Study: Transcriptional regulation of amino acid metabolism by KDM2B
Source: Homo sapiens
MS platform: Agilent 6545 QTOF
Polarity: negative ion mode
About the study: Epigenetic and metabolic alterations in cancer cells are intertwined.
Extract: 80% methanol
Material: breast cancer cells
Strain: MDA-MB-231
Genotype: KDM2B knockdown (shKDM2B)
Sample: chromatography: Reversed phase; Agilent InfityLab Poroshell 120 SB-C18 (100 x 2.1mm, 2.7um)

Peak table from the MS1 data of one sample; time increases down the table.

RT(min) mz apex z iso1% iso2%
9.08 534.2927 3.6e4 1 33 -
9.09 379.0973 1.3e5 1 21 -
9.09 697.3427 6.6e4 2 67 -
9.09 253.1441 6.2e4 1 17 -
9.09 238.9946 4.1e4 - - -
9.10 130.9913 9.4e4 - - -
9.11 321.0176 6.2e4 - - -
9.11 257.0054 6.0e4 - - -
9.11 188.9970 5.3e4 - - -
9.11 190.0376 4.2e4 - - -
9.12 247.0005 2.7e5 - - -
9.12 573.1150 1.0e5 1 31 17
9.13 712.3102 9.8e4 2 70 -
9.13 132.8666 7.0e4 - - -
9.14 134.8637 4.0e4 - - -
9.14 281.0449 3.8e4 - - -
9.17 560.2337 2.7e5 2 58 -
9.17 173.0443 7.7e4 - - -
9.18 231.0868 1.2e5 - - -
9.18 342.2397 8.1e4 1 19 -
9.18 167.8357 3.6e4 - - -
9.20 289.1292 4.6e4 - - -
9.21 478.2436 4.0e4 1 34 31
9.21 201.9315 3.7e4 - - -
9.22 513.1557 1.3e5 1 24 -
9.22 239.0925 1.3e5 1 13 -
9.22 1078.0464 6.6e4 2 130 -
9.22 265.0322 5.1e4 - - -
9.22 1101.0470 4.5e4 2 79 -
9.23 143.0701 5.6e4 - - -
9.24 144.0654 1.6e5 - - -
9.25 173.0810 2.0e5 - - -
9.25 256.1551 5.3e4 - - -
9.25 259.1185 5.1e4 - - -
9.26 192.0481 5.4e4 - - -
9.26 191.0336 5.0e4 - - -
9.31 130.9913 9.5e4 - - -
9.31 601.2985 5.0e4 1 35 -
9.31 779.4307 3.6e4 1 44 -
9.32 640.1769 3.0e5 1 26 9
9.34 387.0096 4.4e4 - - -
9.38 513.1558 1.6e5 1 33 -
9.38 189.1122 5.4e4 - - -
9.39 176.9972 1.5e5 - - -
9.39 258.1705 6.8e4 - - -
9.39 283.0211 6.3e4 - - -
9.40 343.1393 2.9e5 1 19 -
9.40 186.9977 5.0e4 - - -
9.41 754.8527 4.3e4 2 74 -
9.41 419.0894 4.1e4 1 21 -
9.41 230.1375 3.8e4 - - -
9.42 479.1600 5.6e4 1 27 -
9.42 265.0100 5.4e4 - - -
9.43 206.9876 8.2e4 - - -
9.44 400.1641 3.9e4 - - -
9.44 273.1347 3.7e4 - - -
9.44 281.0450 3.4e4 - - -
9.47 228.9899 1.6e5 - - -
9.47 200.1283 1.4e5 - - -
9.47 1051.5286 8.2e4 2 100 -
9.47 315.1447 7.1e4 1 15 -
9.48 286.9961 1.0e5 - - -
9.48 493.2672 4.5e4 1 39 -
9.48 379.0032 3.4e4 - - -
9.49 130.9913 9.6e4 - - -
9.49 283.0005 6.4e4 - - -
9.50 317.0065 8.1e4 - - -
9.52 343.0888 1.6e5 1 18 39
9.52 375.0999 6.5e4 - - -
9.53 609.2584 1.6e5 2 76 -
9.54 92.0054 1.8e5 - - -
9.55 144.9905 1.4e5 - - -
9.56 509.2457 7.8e4 1 23 -
9.56 165.0372 5.2e4 - - -
9.57 513.1554 1.0e5 1 31 -
9.57 258.1705 7.3e4 - - -
9.57 107.0142 6.0e4 - - -
9.57 451.0253 5.6e4 1 22 -
9.57 377.0439 3.6e4 - - -
9.58 373.0841 1.3e5 1 16 -
9.58 387.0782 1.1e5 1 21 -
9.58 164.9261 8.3e4 - - -
9.58 285.0009 5.5e4 - - -
9.58 142.9895 4.4e4 - - -
9.58 273.1244 4.2e4 - - -
9.59 454.1118 4.6e4 - - -
9.61 209.0034 1.7e5 - - -
9.61 285.0163 5.9e4 - - -
9.61 202.0376 4.7e4 - - -
9.63 271.1186 4.1e4 - - -
9.63 343.1392 3.5e4 - - -
9.64 567.2513 3.6e4 1 29 -
9.64 361.1505 5.9e4 1 17 -
9.64 189.1122 5.7e4 - - -
9.65 541.2722 4.0e4 1 30 -
9.67 211.0969 7.6e4 1 15 -
9.67 866.3532 9.3e4 2 114 -
9.68 438.1345 5.2e4 1 23 -
9.70 294.9823 5.0e4 - - -
9.71 243.1236 1.3e5 - - -
